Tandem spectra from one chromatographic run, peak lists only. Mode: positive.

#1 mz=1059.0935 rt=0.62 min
114.888=9
121.020=5
121.060=83
122.064=10
138.087=100
139.091=8
199.794=5
731.842=5
922.004=37
923.014=8
924.010=6

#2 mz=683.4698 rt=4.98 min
160.055=10
203.095=8
330.670=8
334.067=8
351.214=11
353.228=100
354.228=24
354.261=8
402.283=8
418.987=9
425.773=8
427.153=8
428.156=8
564.200=8

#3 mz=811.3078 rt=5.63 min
73.089=6
204.921=6
215.139=6
231.093=5
295.134=5
299.205=5
377.433=5
409.159=7
410.160=6
425.133=100
426.136=24
426.204=6
427.134=11
724.992=6

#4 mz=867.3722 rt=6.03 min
437.194=2
453.168=100
454.170=19
455.170=11
456.168=3

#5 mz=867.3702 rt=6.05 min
437.193=4
453.167=100
454.172=33
455.167=12
456.173=5

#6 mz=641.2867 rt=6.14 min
119.079=21
205.052=12
233.073=11
242.082=20
300.109=100
300.159=12
301.110=18
367.148=58
434.181=49
434.692=28
435.195=17
435.692=18
436.182=12
437.191=29

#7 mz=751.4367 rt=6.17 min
126.048=3
184.164=4
335.224=4
337.229=5
343.742=4
437.074=4
437.194=100
438.196=20
439.198=15
440.200=4
449.066=4
453.170=6
491.063=4
629.295=4

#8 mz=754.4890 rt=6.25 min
149.125=7
203.172=7
260.918=7
261.143=9
266.039=8
337.991=6
339.249=6
437.192=100
438.198=40
439.196=13
498.456=7
522.255=7
543.199=8
601.089=7

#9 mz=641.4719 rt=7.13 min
318.200=5
321.238=8
322.983=5
339.194=12
340.195=7
342.217=9
343.221=100
344.224=28
345.158=5
349.182=6
359.200=6
367.156=7
374.239=5
376.376=6

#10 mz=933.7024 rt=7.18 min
127.079=14
337.202=21
339.189=100
340.192=18
343.221=62
355.217=43
369.194=25
373.220=20
409.214=15
632.395=19
632.432=17
635.454=100
636.462=36
637.440=26

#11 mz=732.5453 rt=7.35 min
109.099=7
120.952=7
124.993=12
129.050=7
133.083=17
177.116=6
184.070=100
185.074=15
221.137=14
242.004=7
257.949=7
310.188=7
447.188=6
547.328=7

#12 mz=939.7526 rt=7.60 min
339.190=2
341.204=27
342.209=7
345.237=19
357.231=5
375.239=2
635.450=4
639.487=100
640.490=40
641.492=9

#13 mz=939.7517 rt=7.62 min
323.251=7
339.221=5
341.205=50
342.209=7
343.215=11
345.238=27
346.239=5
357.229=5
635.455=5
637.463=6
639.486=100
640.487=49
641.495=9
643.467=9

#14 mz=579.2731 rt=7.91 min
91.048=12
125.102=15
175.142=14
176.075=13
185.071=13
208.129=14
321.032=15
373.255=17
386.352=15
413.355=15
445.200=18
576.426=24
577.507=16
579.275=100

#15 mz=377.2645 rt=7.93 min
107.078=36
119.053=37
149.091=43
160.090=44
182.084=100
195.093=37
196.101=51
207.052=49
224.177=39
239.149=38
285.274=34
299.760=37
310.307=39
355.221=37

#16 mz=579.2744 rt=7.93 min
83.081=7
113.089=5
120.088=6
133.055=6
226.032=5
226.095=6
343.214=7
344.221=6
438.184=5
445.197=6
508.057=6
561.451=6
576.414=10
579.275=100

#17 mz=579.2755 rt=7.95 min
82.985=9
103.090=9
121.097=10
135.051=9
137.134=9
138.050=9
165.160=11
259.120=10
272.931=11
344.225=14
355.217=10
375.390=9
409.179=10
579.272=100

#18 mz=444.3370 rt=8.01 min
108.850=25
123.036=26
174.097=38
195.107=26
195.969=24
216.977=25
235.194=28
246.138=27
261.136=26
289.994=28
345.151=24
354.195=25
377.274=28
444.343=100

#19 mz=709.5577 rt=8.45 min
86.089=7
98.980=4
184.070=42
185.074=17
186.072=4
237.143=4
276.906=4
339.355=4
349.210=7
353.266=100
354.270=30
378.330=7
379.281=83
380.283=25

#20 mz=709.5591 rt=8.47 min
184.071=83
185.074=9
321.175=6
343.194=6
349.211=8
353.266=96
354.269=43
354.341=6
355.270=9
379.054=6
379.282=100
380.284=29
565.524=6
706.600=7

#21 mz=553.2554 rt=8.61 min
110.092=8
119.081=12
120.090=7
133.083=7
175.108=7
184.075=8
202.088=7
215.095=8
255.208=7
264.261=7
309.124=7
421.178=6
497.275=11
553.256=100

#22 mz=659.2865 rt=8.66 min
123.115=12
162.129=11
184.072=16
233.095=10
255.157=9
271.199=9
319.229=10
424.351=9
442.852=9
479.385=10
495.252=11
583.244=17
657.300=16
659.286=100

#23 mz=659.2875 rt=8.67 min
95.075=10
101.054=12
102.071=15
163.059=10
173.026=11
179.108=10
184.092=13
301.134=13
357.239=16
393.082=12
394.100=16
582.231=11
583.245=19
659.287=100

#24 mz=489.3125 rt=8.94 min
102.071=6
120.075=6
121.092=4
183.059=4
184.070=4
202.048=4
285.113=5
319.112=4
320.954=4
322.127=5
346.301=4
427.333=4
487.319=6
489.313=100

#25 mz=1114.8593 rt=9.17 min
333.754=7
381.304=9
400.284=8
653.443=8
688.417=8
697.483=8
719.560=8
754.559=7
756.478=8
756.551=100
756.850=8
757.551=69
758.551=15
759.567=8

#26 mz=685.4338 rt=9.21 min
81.064=16
104.112=11
108.078=12
115.068=11
137.136=12
184.071=40
218.091=12
325.170=12
327.224=35
521.252=11
588.393=11
628.587=11
683.415=17
685.437=100

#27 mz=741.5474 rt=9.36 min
123.111=24
146.978=23
164.007=51
184.069=100
185.073=34
337.275=28
556.504=25
557.505=22
558.489=33
601.520=36
603.532=70
680.499=25
739.562=22
741.556=30

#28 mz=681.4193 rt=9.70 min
319.222=44
335.215=16
385.182=26
495.267=45
551.325=51
552.329=20
607.391=50
607.473=18
608.391=26
618.409=19
663.452=38
678.415=17
679.460=26
681.418=100

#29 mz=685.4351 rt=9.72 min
87.038=13
115.083=10
189.112=12
190.108=10
196.178=12
307.257=12
350.159=13
373.732=11
395.760=11
552.330=14
608.404=11
682.421=26
683.422=19
685.436=100

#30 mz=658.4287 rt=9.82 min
153.088=10
177.087=18
188.074=9
274.139=21
292.148=20
293.150=12
315.143=13
327.166=10
426.255=11
486.285=21
538.384=19
546.311=11
598.401=11
658.429=100

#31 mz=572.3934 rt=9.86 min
89.054=7
202.120=23
220.130=10
248.126=31
249.130=9
266.136=17
267.139=13
348.140=17
400.245=18
460.269=33
461.272=8
512.369=22
513.371=19
572.392=100

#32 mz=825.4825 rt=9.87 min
184.070=100
185.076=19
206.050=10
282.010=7
305.980=74
306.982=21
307.979=12
325.085=7
509.111=8
697.465=10
725.550=8
756.542=16
822.609=9
825.490=20

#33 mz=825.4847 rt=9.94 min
86.095=19
124.993=17
131.107=16
165.033=22
169.074=19
184.070=89
305.979=100
306.981=17
551.500=15
619.525=16
689.915=17
697.479=25
822.627=19
825.476=77

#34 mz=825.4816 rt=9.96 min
159.156=12
184.070=100
288.969=11
305.979=100
306.978=16
307.985=21
334.975=12
378.218=13
536.115=12
648.468=11
687.597=13
725.556=12
756.551=11
825.476=22

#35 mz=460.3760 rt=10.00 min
104.994=10
105.066=11
121.099=10
125.075=10
133.097=12
194.977=9
228.231=13
291.112=11
336.363=12
364.353=10
394.345=9
418.329=51
419.328=14
460.377=100

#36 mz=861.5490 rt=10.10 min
184.071=79
415.173=81
416.178=31
471.239=70
472.241=30
527.299=100
528.302=31
563.222=39
581.234=34
582.246=40
619.292=29
637.294=28
725.544=32
731.413=27

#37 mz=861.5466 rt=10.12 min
184.074=21
415.177=100
471.238=29
472.234=31
527.304=21
528.315=23
563.223=31
581.236=21
666.467=16
725.559=29
788.480=15
858.608=16
859.505=17
861.551=20

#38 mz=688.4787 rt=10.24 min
126.104=17
184.073=19
205.085=17
206.135=17
223.094=18
233.082=29
251.088=100
269.101=67
307.153=24
308.150=25
325.165=41
339.190=17
631.417=35
688.472=61

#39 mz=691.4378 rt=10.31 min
111.035=15
184.070=41
205.084=18
251.090=84
252.091=18
262.150=27
269.101=34
325.163=17
630.456=26
631.413=16
687.469=17
688.471=100
689.475=44
691.434=53

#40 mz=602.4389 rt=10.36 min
124.081=32
130.089=16
179.065=17
189.052=14
197.083=15
207.063=54
225.075=100
253.068=13
299.145=17
337.196=15
431.848=15
490.319=18
600.424=17
602.437=73

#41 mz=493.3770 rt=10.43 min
182.084=10
253.041=10
404.318=6
405.324=100
406.327=38
407.339=6
421.225=7
433.318=65
434.319=32
451.331=28
452.336=14
454.327=12
455.350=9
493.377=16

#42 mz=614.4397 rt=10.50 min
84.081=16
95.076=13
101.064=16
109.095=13
120.077=15
211.093=12
249.163=13
334.273=14
345.247=15
387.976=15
502.309=57
503.333=27
577.513=22
614.435=100

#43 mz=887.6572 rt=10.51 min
125.153=15
133.094=26
159.811=13
175.129=13
202.178=15
306.975=13
341.013=13
615.503=13
725.565=16
809.632=13
853.573=13
884.602=13
885.612=15
887.656=100

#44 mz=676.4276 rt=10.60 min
101.094=14
119.086=16
123.087=15
133.065=15
245.113=15
295.268=15
511.608=14
525.701=13
655.544=17
672.432=15
673.488=24
673.543=17
674.513=20
676.430=100

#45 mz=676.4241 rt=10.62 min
44.993=22
113.063=26
213.114=23
357.194=21
373.262=20
445.358=20
457.968=24
546.363=21
577.511=32
656.444=22
673.513=30
674.495=21
674.591=21
676.422=100

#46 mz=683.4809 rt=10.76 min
93.063=13
105.064=12
123.038=13
252.219=12
314.199=14
333.180=12
407.367=13
509.191=12
523.469=14
615.493=100
616.498=32
617.500=15
665.598=12
670.587=12

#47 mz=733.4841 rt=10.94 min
111.114=8
131.074=7
181.055=8
184.071=100
186.077=8
279.087=14
353.153=10
429.320=8
591.531=9
592.524=8
673.449=19
730.531=13
731.526=19
733.486=63

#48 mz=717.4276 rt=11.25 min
151.106=8
177.108=5
184.070=7
193.161=7
194.158=6
307.258=6
497.280=100
498.282=48
499.283=9
575.505=6
576.511=6
579.544=5
715.532=5
717.425=20

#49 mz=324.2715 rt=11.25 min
87.865=6
95.080=6
99.008=10
101.006=7
112.015=31
113.022=12
126.033=6
156.049=8
184.213=6
199.098=7
215.087=6
239.134=6
312.222=6
324.271=100

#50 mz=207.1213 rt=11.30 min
75.944=9
77.029=10
82.917=8
95.056=11
107.064=15
118.064=10
121.075=9
124.088=9
131.059=9
149.047=10
150.063=100
164.064=11
181.058=10
205.154=9

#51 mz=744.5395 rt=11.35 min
93.068=21
132.094=19
184.071=39
223.095=23
251.090=83
261.104=22
269.091=23
274.766=22
492.341=20
603.523=59
605.561=22
606.548=22
616.501=24
744.542=100

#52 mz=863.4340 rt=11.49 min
129.045=19
223.109=19
249.859=17
258.208=20
261.129=20
268.993=18
338.103=18
430.250=29
502.903=20
573.306=20
574.472=20
780.552=18
859.517=19
863.441=100

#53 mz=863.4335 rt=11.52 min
106.944=15
119.084=21
133.062=14
135.072=18
304.191=16
319.075=14
415.223=17
427.256=30
428.250=35
429.251=16
520.524=15
541.304=15
718.006=16
863.435=100

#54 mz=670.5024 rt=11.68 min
133.081=11
150.061=11
233.226=11
283.260=11
321.271=11
325.246=11
376.056=13
556.184=12
558.367=42
559.377=25
602.504=11
630.378=11
667.600=13
670.504=100

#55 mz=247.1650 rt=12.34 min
107.055=24
123.089=10
124.080=100
132.078=11
136.065=10
138.101=13
148.082=30
161.073=11
175.100=11
189.084=12
190.108=11
200.058=11
201.111=11
245.172=11

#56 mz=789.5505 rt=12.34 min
87.034=15
184.073=63
203.183=15
235.110=15
251.084=14
295.108=16
429.989=15
588.066=14
618.422=16
666.482=17
667.548=16
677.430=19
730.554=14
789.548=100

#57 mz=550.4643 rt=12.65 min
108.074=12
141.058=14
151.141=15
189.049=14
213.010=16
229.967=13
234.993=21
282.280=13
284.295=17
387.158=13
407.038=15
428.657=15
548.791=13
550.463=100

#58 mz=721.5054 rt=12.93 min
184.074=9
495.271=7
496.283=8
542.499=6
551.329=14
607.387=14
608.386=7
663.442=11
664.460=6
666.476=6
685.435=100
685.537=7
686.445=7
719.718=6

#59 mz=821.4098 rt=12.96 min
156.132=20
157.172=14
158.089=21
159.068=12
159.089=21
161.080=12
162.102=21
162.126=14
163.122=22
184.069=11
260.093=12
685.437=100
686.439=52
687.449=21

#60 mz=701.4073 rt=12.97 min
158.995=12
184.070=100
184.107=12
185.080=14
245.113=13
297.279=14
301.817=14
339.312=12
441.084=14
563.537=22
589.521=13
698.705=13
699.606=13
701.406=36

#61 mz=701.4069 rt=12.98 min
86.091=11
124.995=12
141.157=11
158.184=14
163.073=16
184.069=100
255.007=11
301.216=11
319.051=11
337.263=11
361.069=11
552.312=11
563.503=18
701.410=32

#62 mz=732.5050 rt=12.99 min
175.134=11
183.956=10
184.071=29
233.025=11
309.260=11
410.449=11
496.260=13
592.543=10
607.385=13
686.435=14
687.437=100
688.443=47
689.460=18
690.487=9

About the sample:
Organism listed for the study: Homo sapiens
Mass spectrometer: maXis
Preparation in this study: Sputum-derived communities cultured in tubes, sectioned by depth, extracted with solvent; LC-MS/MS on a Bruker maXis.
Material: sputum culture section
Data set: 3D WinCF Tubes
